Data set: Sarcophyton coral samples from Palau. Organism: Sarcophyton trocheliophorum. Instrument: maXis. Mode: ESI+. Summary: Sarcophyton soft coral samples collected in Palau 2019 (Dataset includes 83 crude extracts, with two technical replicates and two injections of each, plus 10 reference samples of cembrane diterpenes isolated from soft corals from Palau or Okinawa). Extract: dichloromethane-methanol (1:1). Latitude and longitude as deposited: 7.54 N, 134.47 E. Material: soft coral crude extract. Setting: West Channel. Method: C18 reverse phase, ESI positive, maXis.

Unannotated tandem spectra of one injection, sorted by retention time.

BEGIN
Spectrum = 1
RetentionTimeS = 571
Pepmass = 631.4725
631.4714,"100" | 629.4595,"25" | 628.5483,"4" | 628.4659,"8" | 346.2341,"4" | 345.2278,"10"
344.2153,"5" | 343.2140,"20" | 341.1987,"9" | 328.2214,"3" | 327.2178,"11" | 325.2011,"10"
311.2228,"3" | 266.1575,"4"
END

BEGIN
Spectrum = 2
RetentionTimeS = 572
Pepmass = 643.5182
520.5015,"10" | 519.4934,"36" | 518.4901,"100" | 502.4889,"15" | 501.4824,"40" | 500.4798,"99"
416.2536,"18" | 343.2129,"5" | 341.1988,"15" | 281.2520,"5" | 280.2500,"28" | 263.2416,"15"
262.2381,"76" | 245.2100,"5"
END

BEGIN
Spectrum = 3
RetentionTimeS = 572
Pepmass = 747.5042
747.5049,"100" | 745.5943,"3" | 744.5830,"3" | 603.5380,"3" | 498.3097,"4" | 497.3070,"15"
491.2584,"5" | 313.2607,"2" | 185.0547,"3" | 184.0516,"63"
END

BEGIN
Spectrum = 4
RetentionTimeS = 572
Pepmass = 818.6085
818.6075,"54" | 816.6014,"100" | 799.5946,"16" | 798.5920,"33" | 760.5359,"28" | 759.5330,"53"
748.5082,"10" | 747.5031,"15" | 635.5389,"13" | 613.5584,"7" | 184.0507,"17" | 146.9560,"15"
132.0739,"8" | 104.0753,"15"
END

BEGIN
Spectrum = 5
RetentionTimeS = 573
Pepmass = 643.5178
625.5050,"5" | 520.4997,"13" | 519.4937,"37" | 518.4893,"99" | 502.4903,"13" | 501.4828,"39"
500.4792,"100" | 416.2530,"9" | 341.1990,"13" | 281.2546,"5" | 280.2496,"26" | 264.2516,"6"
263.2411,"16" | 262.2376,"84"
END

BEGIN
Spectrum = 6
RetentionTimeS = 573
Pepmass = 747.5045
747.5041,"100" | 744.5851,"1" | 603.5295,"1" | 499.3137,"1" | 498.3081,"5" | 497.3047,"16"
492.2619,"2" | 491.2569,"7" | 475.3242,"1" | 353.2965,"1" | 313.2630,"2" | 239.2189,"1"
185.0545,"1" | 184.0516,"14"
END

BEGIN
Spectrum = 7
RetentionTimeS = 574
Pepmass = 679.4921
679.4926,"46" | 677.4926,"4" | 676.5230,"3" | 572.5000,"3" | 376.2469,"29" | 375.2418,"100"
361.2280,"4" | 343.2144,"6" | 333.1957,"9" | 327.2183,"3" | 149.1069,"4"
END

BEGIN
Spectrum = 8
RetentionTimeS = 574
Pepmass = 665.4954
665.4969,"58" | 663.4979,"44" | 622.0268,"10" | 559.4888,"14" | 558.4841,"53" | 541.4788,"16"
540.4738,"47" | 376.2457,"24" | 375.2417,"100" | 361.2275,"8" | 343.2127,"17" | 327.2214,"9"
147.9873,"48" | 129.9754,"11"
END

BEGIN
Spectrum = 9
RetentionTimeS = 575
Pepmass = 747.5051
747.5046,"100" | 603.5350,"1" | 499.3099,"1" | 498.3088,"5" | 497.3056,"19" | 492.2607,"3"
491.2578,"9" | 475.3249,"1" | 353.2952,"1" | 314.2632,"1" | 313.2610,"2" | 239.2198,"1"
185.0546,"1" | 184.0517,"20"
END

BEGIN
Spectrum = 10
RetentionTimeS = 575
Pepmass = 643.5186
641.4194,"12" | 520.5026,"14" | 519.4936,"38" | 518.4904,"100" | 502.4889,"14" | 501.4826,"39"
500.4794,"99" | 416.2526,"19" | 355.1767,"7" | 341.1986,"7" | 280.2495,"25" | 264.2523,"7"
263.2416,"13" | 262.2384,"63"
END

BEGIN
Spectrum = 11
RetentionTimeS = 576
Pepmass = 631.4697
631.4696,"100" | 629.5891,"2" | 629.4569,"23" | 628.4661,"7" | 345.2282,"6" | 343.2146,"8"
328.2233,"2" | 327.2180,"13" | 326.2094,"4" | 325.2015,"6" | 312.1930,"2" | 311.1860,"7"
269.1749,"3" | 268.1638,"2"
END

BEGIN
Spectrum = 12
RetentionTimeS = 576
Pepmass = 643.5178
641.4180,"13" | 520.5011,"18" | 519.4934,"33" | 518.4901,"95" | 502.4929,"13" | 501.4823,"39"
500.4789,"100" | 416.2532,"7" | 355.1793,"9" | 281.2548,"6" | 280.2494,"30" | 264.2515,"10"
263.2417,"12" | 262.2382,"73"
END

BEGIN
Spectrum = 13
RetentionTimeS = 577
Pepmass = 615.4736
615.4739,"100" | 613.5185,"4" | 613.4582,"9" | 612.5220,"7" | 345.2231,"3" | 344.2186,"16"
343.2142,"63" | 327.2196,"3" | 297.1911,"2" | 249.1333,"3"
END

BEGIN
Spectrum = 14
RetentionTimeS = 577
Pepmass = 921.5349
921.5312,"9" | 918.5388,"6" | 904.5272,"7" | 903.5300,"10" | 645.2308,"13" | 644.2338,"18"
643.2296,"42" | 642.2249,"9" | 628.2213,"10" | 627.2184,"34" | 626.2245,"41" | 625.2216,"100"
593.1940,"6" | 305.9688,"10"
END

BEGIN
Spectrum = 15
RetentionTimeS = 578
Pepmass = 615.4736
615.4748,"100" | 613.5211,"7" | 613.4576,"12" | 612.5182,"9" | 612.4393,"3" | 359.2230,"2"
344.2163,"10" | 343.2142,"53" | 327.2188,"3" | 297.1920,"3"
END

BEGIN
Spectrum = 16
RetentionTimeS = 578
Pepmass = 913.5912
913.5918,"100" | 911.7237,"5" | 911.5778,"2" | 910.7155,"9" | 910.5463,"3" | 685.5222,"3"
684.5260,"12" | 683.5255,"8" | 659.3610,"7" | 657.3433,"2" | 371.2455,"1" | 353.2584,"1"
305.9675,"2" | 104.0754,"2"
END

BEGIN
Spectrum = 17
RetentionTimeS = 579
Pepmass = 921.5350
921.5348,"13" | 904.5278,"6" | 903.5257,"11" | 645.2281,"17" | 644.2321,"18" | 643.2319,"33"
642.2261,"9" | 628.2238,"12" | 627.2199,"40" | 626.2228,"40" | 625.2226,"100" | 593.1919,"6"
583.2119,"6" | 305.9698,"8"
END

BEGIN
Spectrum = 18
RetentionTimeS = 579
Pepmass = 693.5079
693.5001,"13" | 691.4883,"7" | 690.5073,"6" | 390.2621,"13" | 389.2579,"60" | 373.2532,"3"
372.2512,"32" | 371.2460,"100" | 330.2706,"3" | 328.2226,"20" | 327.2183,"70" | 287.2233,"5"
135.0887,"4" | 121.0723,"3"
END

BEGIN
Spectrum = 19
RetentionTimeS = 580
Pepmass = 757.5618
757.5620,"100" | 755.5329,"2" | 688.4821,"1" | 687.4784,"3" | 614.5576,"2" | 613.5549,"2"
473.3293,"2" | 472.3289,"10" | 471.3248,"39" | 470.3113,"2" | 469.3105,"7" | 349.1909,"1"
196.0513,"2" | 184.0508,"16"
END

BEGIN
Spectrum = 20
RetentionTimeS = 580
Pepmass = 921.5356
921.5331,"11" | 905.5269,"5" | 904.5268,"7" | 903.5257,"11" | 645.2298,"11" | 644.2319,"17"
643.2327,"41" | 642.2222,"7" | 628.2236,"12" | 627.2220,"35" | 626.2243,"37" | 625.2211,"100"
593.1964,"7" | 305.9671,"9"
END

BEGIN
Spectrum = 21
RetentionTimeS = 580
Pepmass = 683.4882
681.4984,"17" | 680.4934,"44" | 376.2447,"20" | 375.2414,"19" | 334.1990,"25" | 333.1951,"100"
301.1663,"29" | 283.1544,"14" | 273.1699,"17" | 203.0848,"14" | 177.0669,"11" | 165.0670,"24"
163.0514,"11" | 151.0507,"9"
END

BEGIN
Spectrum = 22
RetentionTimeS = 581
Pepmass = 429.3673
429.3659,"12" | 247.1554,"4" | 219.1193,"6" | 205.1020,"17" | 201.1083,"5" | 191.0861,"19"
187.0907,"5" | 177.0676,"19" | 175.0871,"6" | 166.0709,"13" | 165.0674,"100" | 163.0872,"18"
149.0701,"16" | 135.0544,"5"
END

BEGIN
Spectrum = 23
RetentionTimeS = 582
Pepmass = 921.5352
921.5339,"12" | 905.5220,"5" | 904.5260,"6" | 903.5213,"9" | 646.2291,"5" | 645.2275,"12"
644.2325,"16" | 643.2336,"38" | 642.2277,"8" | 628.2228,"10" | 627.2190,"32" | 626.2261,"38"
625.2217,"100" | 305.9673,"8"
END

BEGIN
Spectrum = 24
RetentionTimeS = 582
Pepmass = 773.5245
773.5219,"100" | 517.2726,"5" | 498.3124,"5" | 497.3045,"17" | 429.0821,"3" | 371.0911,"4"
359.0193,"4" | 356.0604,"2" | 355.0609,"11" | 313.2629,"2" | 299.0487,"6" | 223.0445,"3"
185.0534,"2" | 184.0519,"29"
END

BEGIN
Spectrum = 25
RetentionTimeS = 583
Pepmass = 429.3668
429.3644,"13" | 219.1200,"8" | 206.1038,"6" | 205.1027,"12" | 191.0861,"15" | 177.0688,"15"
175.0870,"7" | 173.0738,"5" | 166.0709,"13" | 165.0676,"100" | 163.0889,"14" | 159.0919,"7"
149.0708,"14" | 137.0703,"6"
END

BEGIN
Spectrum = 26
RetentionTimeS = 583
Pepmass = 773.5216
773.5226,"100" | 771.6134,"3" | 771.5693,"4" | 517.2742,"7" | 498.3129,"5" | 497.3064,"20"
429.0783,"4" | 371.0919,"6" | 359.0194,"5" | 356.0580,"4" | 355.0607,"13" | 299.0487,"6"
223.0447,"5" | 184.0520,"57"
END

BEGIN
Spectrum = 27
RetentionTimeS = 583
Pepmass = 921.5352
921.5316,"12" | 905.5300,"5" | 904.5259,"6" | 903.5270,"10" | 646.2296,"7" | 645.2284,"18"
644.2388,"18" | 643.2326,"43" | 642.2234,"9" | 628.2227,"12" | 627.2204,"34" | 626.2236,"39"
625.2214,"100" | 593.2020,"6"
END

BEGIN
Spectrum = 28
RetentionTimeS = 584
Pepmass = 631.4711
631.4696,"100" | 629.4549,"32" | 628.4667,"4" | 613.4623,"5" | 568.4694,"3" | 373.2238,"4"
357.1990,"4" | 345.2253,"6" | 343.2147,"14" | 341.1975,"7" | 328.2224,"7" | 327.2177,"32"
326.2044,"4" | 325.2020,"8"
END

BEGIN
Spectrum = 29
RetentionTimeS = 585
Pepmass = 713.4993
713.4991,"100" | 711.5328,"2" | 654.4752,"2" | 653.4736,"6" | 430.2190,"2" | 429.2169,"7"
387.2057,"2" | 370.1978,"4" | 369.1950,"17" | 349.1892,"3" | 329.2012,"2" | 325.2632,"2"
319.1755,"2" | 184.0514,"3"
END

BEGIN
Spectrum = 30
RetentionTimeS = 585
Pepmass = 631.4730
631.4706,"100" | 629.4655,"37" | 373.2263,"10" | 359.2111,"7" | 343.2128,"19" | 341.1997,"11"
329.2013,"9" | 328.2204,"7" | 327.2201,"46" | 325.2030,"7" | 311.1876,"10" | 279.1592,"7"
213.1077,"7" | 197.0752,"9"
END

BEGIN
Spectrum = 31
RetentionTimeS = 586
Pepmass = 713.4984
713.4987,"100" | 711.5312,"6" | 653.4734,"9" | 430.2261,"2" | 429.2196,"9" | 387.2065,"4"
370.1969,"4" | 369.1943,"22" | 349.1871,"4" | 329.1979,"3" | 327.2193,"4" | 319.1758,"2"
184.0495,"2" | 121.0717,"2"
END

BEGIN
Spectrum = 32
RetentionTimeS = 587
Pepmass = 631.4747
631.4717,"100" | 629.4723,"79" | 628.4583,"8" | 374.2316,"12" | 373.2268,"55" | 359.2115,"8"
345.2302,"9" | 343.2107,"7" | 341.1994,"8" | 327.2180,"24" | 326.2142,"6" | 325.2014,"16"
283.1508,"7" | 171.0935,"6"
END

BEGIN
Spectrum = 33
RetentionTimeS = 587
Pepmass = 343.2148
343.2153,"100" | 341.3443,"9" | 341.1980,"43" | 340.3448,"5" | 227.1573,"7" | 213.1498,"6"
210.1208,"5" | 185.1114,"7" | 159.0952,"8" | 145.0739,"5" | 143.0592,"5" | 131.0606,"9"
119.0563,"6" | 79.9904,"5"
END

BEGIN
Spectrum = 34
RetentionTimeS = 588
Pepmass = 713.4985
713.4987,"100" | 711.5431,"11" | 710.5222,"3" | 653.4758,"7" | 517.3835,"3" | 430.2188,"3"
429.2213,"11" | 369.1940,"17" | 349.2643,"8" | 349.1891,"3" | 333.2000,"3" | 327.2201,"3"
319.1757,"3" | 184.0515,"3"
END

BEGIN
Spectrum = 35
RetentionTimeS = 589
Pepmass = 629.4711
629.4663,"69" | 627.5393,"35" | 627.4595,"66" | 626.5319,"63" | 373.2248,"24" | 372.2149,"20"
371.2088,"100" | 359.2090,"19" | 345.2308,"17" | 343.2152,"19" | 341.2005,"12" | 327.2184,"33"
325.2056,"16" | 84.9936,"13"
END

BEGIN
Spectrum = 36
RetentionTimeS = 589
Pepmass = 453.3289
453.3290,"10" | 205.0264,"6" | 188.0193,"12" | 187.0152,"100"
END

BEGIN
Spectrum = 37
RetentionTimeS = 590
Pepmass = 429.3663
429.3657,"11" | 233.1371,"7" | 219.1191,"10" | 205.1025,"16" | 203.0872,"6" | 191.0854,"20"
177.0681,"15" | 175.0883,"6" | 167.0467,"21" | 166.0699,"9" | 165.0671,"100" | 163.0881,"16"
151.0504,"6" | 149.0697,"11"
END

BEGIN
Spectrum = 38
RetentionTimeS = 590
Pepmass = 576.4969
540.4756,"13" | 522.4658,"12" | 510.4649,"9" | 494.4666,"10" | 376.3112,"20" | 281.2518,"13"
280.2495,"57" | 278.2344,"29" | 261.2243,"19" | 260.2223,"100" | 243.1954,"17" | 159.0931,"9"
109.0705,"13" | 95.0518,"16"
END

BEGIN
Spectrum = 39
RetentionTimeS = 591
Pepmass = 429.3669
429.3662,"11" | 219.1195,"9" | 205.1034,"17" | 201.1073,"5" | 191.0860,"14" | 177.0690,"12"
175.0894,"5" | 167.0468,"8" | 166.0706,"11" | 165.0671,"100" | 163.0878,"16" | 149.0707,"10"
137.0685,"6" | 135.0529,"4"
END

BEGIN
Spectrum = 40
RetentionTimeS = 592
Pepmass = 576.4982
574.4736,"12" | 540.4738,"13" | 522.4615,"14" | 510.4601,"13" | 376.3124,"23" | 281.2504,"12"
280.2485,"41" | 278.2354,"22" | 261.2244,"24" | 260.2216,"100" | 243.1930,"26" | 123.0882,"21"
109.0699,"19" | 81.0342,"14"
END

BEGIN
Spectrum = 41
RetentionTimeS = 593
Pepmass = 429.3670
429.3685,"11" | 427.2949,"4" | 233.1362,"4" | 219.1190,"10" | 205.1032,"12" | 191.0854,"21"
187.0891,"4" | 177.0682,"20" | 175.0890,"4" | 166.0701,"8" | 165.0671,"100" | 163.0880,"20"
149.0706,"16" | 137.0683,"7"
END

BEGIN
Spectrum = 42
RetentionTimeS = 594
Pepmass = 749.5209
749.5201,"100" | 747.5901,"1" | 746.5574,"1" | 499.3116,"1" | 498.3086,"4" | 497.3051,"15"
494.2775,"2" | 493.2749,"6" | 475.3257,"1" | 314.2627,"1" | 313.2633,"2" | 310.2322,"1"
239.2180,"1" | 184.0518,"4"
END

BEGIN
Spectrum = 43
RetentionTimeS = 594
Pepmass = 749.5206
749.5202,"100" | 747.5606,"1" | 746.5752,"1" | 499.3102,"1" | 498.3120,"6" | 497.3051,"15"
494.2780,"2" | 493.2740,"9" | 475.3242,"1" | 313.2621,"2" | 309.2290,"1" | 239.2191,"1"
185.0544,"1" | 184.0519,"4"
END

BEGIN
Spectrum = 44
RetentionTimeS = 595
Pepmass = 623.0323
623.0316,"100" | 558.0148,"28" | 541.0055,"9" | 540.0034,"83" | 477.9850,"30" | 475.9906,"18"
455.9825,"17" | 415.9667,"11" | 413.9693,"11" | 395.9575,"5" | 393.9635,"16" | 351.9505,"6"
331.9441,"10" | 289.9312,"7"
END

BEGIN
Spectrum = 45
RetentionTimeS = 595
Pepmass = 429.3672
429.3670,"13" | 427.2982,"11" | 233.1345,"7" | 219.1178,"6" | 205.1012,"15" | 191.0849,"11"
187.0895,"6" | 177.0688,"27" | 166.0699,"12" | 165.0668,"100" | 163.0867,"12" | 149.0705,"8"
137.0700,"6" | 135.0531,"6"
END

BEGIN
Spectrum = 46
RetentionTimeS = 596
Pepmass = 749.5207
749.5209,"100" | 746.5689,"1" | 499.3098,"1" | 498.3092,"5" | 497.3048,"17" | 495.2794,"1"
494.2802,"2" | 493.2758,"6" | 314.2636,"1" | 313.2635,"2" | 243.0700,"1" | 239.2199,"1"
185.0197,"1" | 184.0513,"4"
END

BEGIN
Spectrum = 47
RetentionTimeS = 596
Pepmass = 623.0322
623.0312,"100" | 558.0153,"26" | 541.0060,"10" | 540.0026,"84" | 477.9851,"32" | 475.9897,"20"
457.9774,"4" | 455.9824,"18" | 415.9645,"11" | 413.9711,"11" | 393.9625,"20" | 351.9506,"7"
331.9426,"9" | 289.9294,"5"
END

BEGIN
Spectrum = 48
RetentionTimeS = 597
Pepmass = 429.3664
429.3698,"22" | 427.2978,"21" | 367.1837,"6" | 205.1024,"6" | 191.0863,"20" | 188.0923,"6"
177.1039,"7" | 177.0686,"13" | 175.0889,"7" | 166.0692,"10" | 165.0670,"100" | 163.0882,"18"
159.0927,"7" | 149.0703,"13"
END

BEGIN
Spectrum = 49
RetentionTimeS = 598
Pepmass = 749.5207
749.5204,"100" | 499.3106,"1" | 498.3080,"5" | 497.3051,"18" | 494.2790,"2" | 493.2735,"8"
475.3249,"1" | 314.2655,"1" | 313.2627,"2" | 239.2202,"1" | 185.0206,"1" | 184.0518,"2"
END

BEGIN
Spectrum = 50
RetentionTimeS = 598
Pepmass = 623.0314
623.0316,"100" | 558.0146,"22" | 541.0045,"8" | 540.0034,"77" | 477.9853,"30" | 475.9884,"15"
457.9791,"5" | 455.9833,"12" | 415.9670,"10" | 413.9716,"10" | 393.9633,"15" | 351.9514,"5"
331.9428,"9" | 289.9304,"4"
END

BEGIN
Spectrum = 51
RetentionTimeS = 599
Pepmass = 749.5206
749.5203,"100" | 747.5777,"1" | 746.5680,"2" | 499.3147,"1" | 498.3069,"5" | 497.3056,"18"
494.2755,"2" | 493.2730,"8" | 383.3560,"1" | 314.2647,"1" | 313.2654,"2" | 309.2321,"1"
239.2204,"1" | 184.0515,"10"
END

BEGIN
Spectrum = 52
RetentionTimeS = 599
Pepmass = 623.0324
623.0311,"100" | 558.0145,"29" | 541.0024,"9" | 540.0045,"79" | 477.9836,"28" | 475.9914,"16"
457.9781,"5" | 455.9822,"14" | 415.9670,"12" | 413.9715,"13" | 393.9633,"16" | 351.9504,"6"
331.9433,"9" | 289.9297,"4"
END

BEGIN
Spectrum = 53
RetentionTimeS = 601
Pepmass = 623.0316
623.0309,"100" | 558.0147,"26" | 541.0074,"7" | 540.0029,"78" | 477.9846,"28" | 475.9883,"19"
457.9759,"5" | 455.9826,"14" | 415.9666,"11" | 413.9693,"9" | 393.9627,"16" | 351.9508,"5"
331.9441,"7" | 289.9303,"5"
END

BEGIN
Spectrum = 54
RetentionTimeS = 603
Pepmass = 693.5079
693.5088,"100" | 691.5138,"23" | 690.5129,"3" | 690.4738,"4" | 676.5045,"7" | 675.4949,"20"
612.4971,"15" | 390.2654,"3" | 389.2634,"11" | 387.2447,"4" | 372.2477,"11" | 371.2464,"37"
327.2172,"7" | 161.1057,"3"
END

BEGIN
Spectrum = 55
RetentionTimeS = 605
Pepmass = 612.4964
612.4953,"100" | 610.5034,"3" | 610.4462,"4" | 609.7475,"3" | 609.6750,"5" | 609.4561,"3"
597.4503,"2" | 357.1953,"2" | 327.2159,"4" | 325.2018,"4" | 307.2055,"3" | 283.2691,"2"
282.2645,"3" | 159.0949,"2"
END

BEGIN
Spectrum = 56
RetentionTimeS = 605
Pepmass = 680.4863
680.4872,"11" | 678.5150,"13" | 677.4863,"13" | 639.4433,"13" | 615.4948,"10" | 614.5008,"9"
613.4959,"34" | 612.4953,"100" | 371.2461,"9" | 349.2661,"9" | 343.2133,"12" | 331.2572,"16"
313.2623,"14" | 107.0532,"9"
END

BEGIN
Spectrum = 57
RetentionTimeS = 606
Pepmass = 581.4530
581.4529,"100" | 579.4395,"9" | 328.2227,"13" | 327.2181,"48" | 326.2062,"20" | 325.2025,"96"
267.1959,"4" | 211.1289,"4" | 173.1091,"5" | 159.0918,"4" | 145.0753,"4" | 133.0739,"6"
121.0711,"4" | 107.0548,"6"
END

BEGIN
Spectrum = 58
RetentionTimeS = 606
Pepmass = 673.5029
673.5026,"49" | 671.4864,"11" | 615.4849,"9" | 614.4827,"46" | 613.4800,"100" | 612.4980,"4"
611.4621,"6" | 417.2519,"4" | 416.2542,"10" | 358.2346,"19" | 357.2312,"82" | 352.2525,"6"
317.2359,"7" | 303.2195,"7"
END

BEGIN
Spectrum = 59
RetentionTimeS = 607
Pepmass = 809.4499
809.4480,"100" | 807.6049,"4" | 806.6983,"2" | 806.6064,"6" | 806.5602,"4" | 805.6005,"8"
583.4252,"2" | 583.2513,"15" | 553.2054,"5" | 403.2758,"2" | 270.9803,"2" | 196.0518,"4"
184.0522,"4" | 125.0658,"2"
END

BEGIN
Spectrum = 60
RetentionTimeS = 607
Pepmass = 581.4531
581.4522,"100" | 579.4380,"15" | 578.4468,"8" | 328.2219,"4" | 327.2176,"23" | 326.2063,"24"
325.2028,"96" | 211.1292,"4" | 197.1132,"4" | 147.0903,"6" | 145.0755,"5" | 133.0735,"4"
119.0563,"4" | 107.0544,"9"
END

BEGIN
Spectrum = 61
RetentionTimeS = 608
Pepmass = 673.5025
673.5048,"61" | 671.4881,"26" | 655.4900,"8" | 615.4852,"10" | 614.4819,"44" | 613.4803,"99"
418.2516,"11" | 417.2570,"21" | 416.2513,"100" | 358.2347,"23" | 357.2309,"98" | 353.2576,"7"
352.2527,"20" | 317.2334,"11"
END

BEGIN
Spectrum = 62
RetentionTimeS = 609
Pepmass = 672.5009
672.4984,"4" | 418.2532,"6" | 417.2560,"26" | 416.2524,"100" | 353.2562,"5" | 352.2520,"16"
END

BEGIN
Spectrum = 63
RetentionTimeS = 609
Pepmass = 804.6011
804.6002,"100" | 802.6270,"3" | 801.6006,"6" | 800.6124,"1" | 783.5750,"1" | 576.4998,"2"
526.2183,"2" | 500.3456,"1" | 499.3390,"3" | 441.2905,"1" | 376.3121,"1" | 343.2190,"1"
327.2154,"1" | 184.0499,"1"
END

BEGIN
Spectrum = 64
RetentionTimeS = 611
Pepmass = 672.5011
418.2540,"7" | 417.2564,"27" | 416.2530,"100" | 353.2556,"5" | 352.2519,"20"
END

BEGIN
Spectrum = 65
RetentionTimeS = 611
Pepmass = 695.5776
693.5231,"14" | 692.5329,"15" | 331.2700,"19" | 330.2686,"100" | 312.1885,"45" | 287.2245,"31"
274.2013,"19" | 249.1872,"12" | 248.1845,"77" | 245.2093,"15" | 205.1391,"18" | 189.1421,"12"
135.0894,"19" | 108.0169,"52"
END

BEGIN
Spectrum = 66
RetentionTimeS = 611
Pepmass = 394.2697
330.2671,"94" | 274.2002,"34" | 248.1843,"100" | 245.2124,"31" | 231.1579,"25" | 213.1452,"29"
189.1427,"61" | 187.1291,"23" | 163.1239,"58" | 135.0893,"23" | 133.0734,"35" | 121.0715,"23"
108.0163,"67" | 107.0543,"31"
END

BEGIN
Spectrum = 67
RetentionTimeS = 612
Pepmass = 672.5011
672.5002,"4" | 418.2540,"7" | 417.2559,"27" | 416.2526,"100" | 353.2551,"6" | 352.2515,"22"
END

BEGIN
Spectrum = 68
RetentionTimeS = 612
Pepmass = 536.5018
518.4917,"3" | 281.2538,"5" | 280.2495,"19" | 263.2409,"22" | 262.2378,"100" | 256.2473,"4"
250.2369,"8"
END

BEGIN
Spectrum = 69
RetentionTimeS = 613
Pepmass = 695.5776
693.5020,"12" | 692.5433,"10" | 559.4885,"39" | 558.4849,"100" | 389.2574,"10" | 331.2716,"22"
330.2685,"68" | 312.1864,"26" | 287.2236,"19" | 274.2038,"14" | 249.1884,"11" | 248.1848,"64"
245.2102,"11" | 108.0163,"46"
END

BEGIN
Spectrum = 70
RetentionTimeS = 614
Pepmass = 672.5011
672.5009,"17" | 418.2532,"7" | 417.2561,"27" | 416.2529,"100" | 353.2547,"8" | 352.2516,"30"
END

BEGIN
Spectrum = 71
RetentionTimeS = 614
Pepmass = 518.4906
281.2526,"5" | 280.2489,"18" | 263.2415,"23" | 262.2379,"100" | 256.2491,"3" | 250.2379,"8"
END

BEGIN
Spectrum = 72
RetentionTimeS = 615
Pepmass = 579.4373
579.4375,"31" | 577.4429,"4" | 328.2210,"20" | 327.2180,"100" | 325.2024,"8" | 323.1923,"4"
275.1855,"7" | 269.1679,"5" | 262.2379,"12"
END

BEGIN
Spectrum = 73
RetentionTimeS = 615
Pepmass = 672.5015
672.5002,"16" | 418.2538,"7" | 417.2560,"27" | 416.2529,"100" | 353.2553,"9" | 352.2517,"29"
END

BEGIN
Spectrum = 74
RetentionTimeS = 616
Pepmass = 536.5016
518.4904,"3" | 281.2516,"3" | 280.2496,"19" | 263.2416,"20" | 262.2379,"100" | 256.2478,"4"
250.2369,"9"
END

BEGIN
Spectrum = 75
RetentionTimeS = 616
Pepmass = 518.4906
518.4897,"4" | 516.3525,"3" | 515.3586,"5" | 281.2533,"3" | 280.2496,"14" | 263.2408,"18"
262.2385,"100" | 250.2368,"3" | 234.2034,"3" | 95.0525,"3" | 94.0320,"6"
END

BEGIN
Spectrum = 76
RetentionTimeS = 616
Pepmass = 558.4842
558.4832,"100" | 556.4332,"3" | 555.4400,"6" | 312.2902,"2" | 303.2163,"3" | 302.2756,"3"
301.2021,"3" | 185.1114,"2" | 173.1108,"4" | 159.0917,"3" | 158.9379,"2" | 147.0892,"3"
119.0561,"3" | 81.0352,"3"
END

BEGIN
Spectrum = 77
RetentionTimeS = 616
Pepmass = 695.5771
693.5225,"22" | 639.4885,"17" | 559.4891,"22" | 558.4844,"66" | 416.2510,"16" | 389.2587,"25"
331.2692,"27" | 330.2690,"100" | 312.1883,"23" | 287.2230,"25" | 274.2032,"28" | 248.1844,"54"
135.0886,"22" | 108.0168,"56"
END

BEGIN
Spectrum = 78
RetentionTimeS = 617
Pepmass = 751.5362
751.5372,"100" | 749.5575,"2" | 748.5276,"1" | 581.4509,"1" | 499.3147,"1" | 498.3080,"4"
497.3049,"13" | 496.2941,"2" | 495.2914,"5" | 313.2639,"1" | 311.2544,"1" | 262.2366,"1"
239.2198,"1" | 184.0489,"1"
END

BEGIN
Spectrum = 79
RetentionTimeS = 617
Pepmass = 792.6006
792.5999,"100" | 790.5941,"2" | 789.6038,"3" | 725.5246,"1" | 558.4841,"1" | 550.4869,"1"
549.4854,"3" | 314.2649,"1" | 313.2624,"4" | 312.2501,"2" | 311.2471,"4" | 185.0558,"1"
184.0516,"26"
END

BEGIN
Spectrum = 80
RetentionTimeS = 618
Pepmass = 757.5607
757.5613,"100" | 755.5764,"3" | 754.6212,"1" | 754.5466,"4" | 753.5381,"2" | 667.4977,"1"
473.3289,"1" | 472.3259,"5" | 471.3254,"19" | 470.3142,"1" | 469.3095,"1" | 447.2796,"1"
339.2762,"1" | 262.2359,"1"
END

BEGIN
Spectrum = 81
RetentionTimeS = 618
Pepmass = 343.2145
343.2153,"100" | 341.2617,"9" | 341.1992,"37" | 341.1552,"7" | 285.2101,"4" | 242.9959,"4"
205.9925,"6" | 199.0932,"5" | 173.1113,"5"
END

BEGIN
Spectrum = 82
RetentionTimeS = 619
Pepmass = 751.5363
751.5359,"100" | 499.3084,"1" | 498.3100,"6" | 497.3047,"19" | 496.2916,"2" | 495.2886,"8"
475.3220,"1" | 471.3240,"1" | 313.2618,"2" | 311.2472,"1" | 185.0197,"1" | 161.1075,"1"
127.0110,"1"
END

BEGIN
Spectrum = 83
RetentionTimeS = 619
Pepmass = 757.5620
757.5616,"100" | 755.5508,"1" | 754.5498,"2" | 625.5131,"1" | 473.3323,"1" | 472.3288,"5"
471.3258,"19" | 469.3126,"3" | 339.2767,"1"
END

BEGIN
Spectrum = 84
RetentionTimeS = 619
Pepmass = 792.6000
792.5982,"93" | 790.5981,"5" | 789.5956,"7" | 775.5647,"4" | 735.5216,"4" | 726.5610,"4"
725.5474,"3" | 550.4834,"11" | 549.4832,"10" | 314.2636,"8" | 313.2645,"17" | 312.2504,"11"
311.2466,"19" | 184.0525,"100"
END

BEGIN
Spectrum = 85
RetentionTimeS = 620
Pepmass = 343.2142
343.2135,"100" | 341.1982,"53" | 328.2750,"5" | 299.1913,"5" | 169.0779,"5"
END

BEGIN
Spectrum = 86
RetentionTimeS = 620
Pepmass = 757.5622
757.5621,"100" | 625.5153,"1" | 473.3317,"1" | 472.3290,"7" | 471.3250,"26" | 470.3152,"1"
469.3098,"3" | 339.2764,"1"
END

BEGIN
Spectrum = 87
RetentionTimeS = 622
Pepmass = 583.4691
583.4688,"100" | 581.4525,"6" | 329.2338,"4" | 328.2226,"10" | 327.2191,"44" | 325.2039,"3"
148.0591,"2"
END

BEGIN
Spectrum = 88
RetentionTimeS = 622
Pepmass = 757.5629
757.5620,"100" | 755.5886,"7" | 754.5613,"3" | 625.5345,"1" | 586.4515,"1" | 531.4003,"2"
472.3302,"6" | 471.3261,"24" | 470.3080,"1" | 469.3103,"3" | 447.2798,"1" | 327.2207,"3"
184.0529,"2" | 135.0916,"1"
END

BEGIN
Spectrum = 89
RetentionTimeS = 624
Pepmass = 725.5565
725.5559,"100" | 723.5627,"2" | 722.5493,"3" | 685.4368,"2" | 594.5114,"1" | 593.5114,"3"
471.3128,"2" | 470.3132,"9" | 469.3090,"38" | 400.2801,"3" | 399.2799,"2" | 347.2112,"1"
337.2650,"2" | 104.0776,"2"
END

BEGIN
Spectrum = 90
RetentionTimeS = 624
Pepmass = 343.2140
343.2134,"100" | 341.1968,"55" | 341.1532,"5" | 231.1202,"4" | 195.0943,"5" | 149.0694,"6"
133.0753,"6" | 105.0420,"6"
END

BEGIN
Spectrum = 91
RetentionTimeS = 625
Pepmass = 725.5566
725.5560,"100" | 723.5487,"2" | 722.5629,"2" | 686.4395,"1" | 685.4388,"3" | 594.5133,"1"
593.5079,"4" | 471.3188,"2" | 470.3130,"11" | 469.3090,"39" | 347.2115,"1" | 337.2628,"2"
END
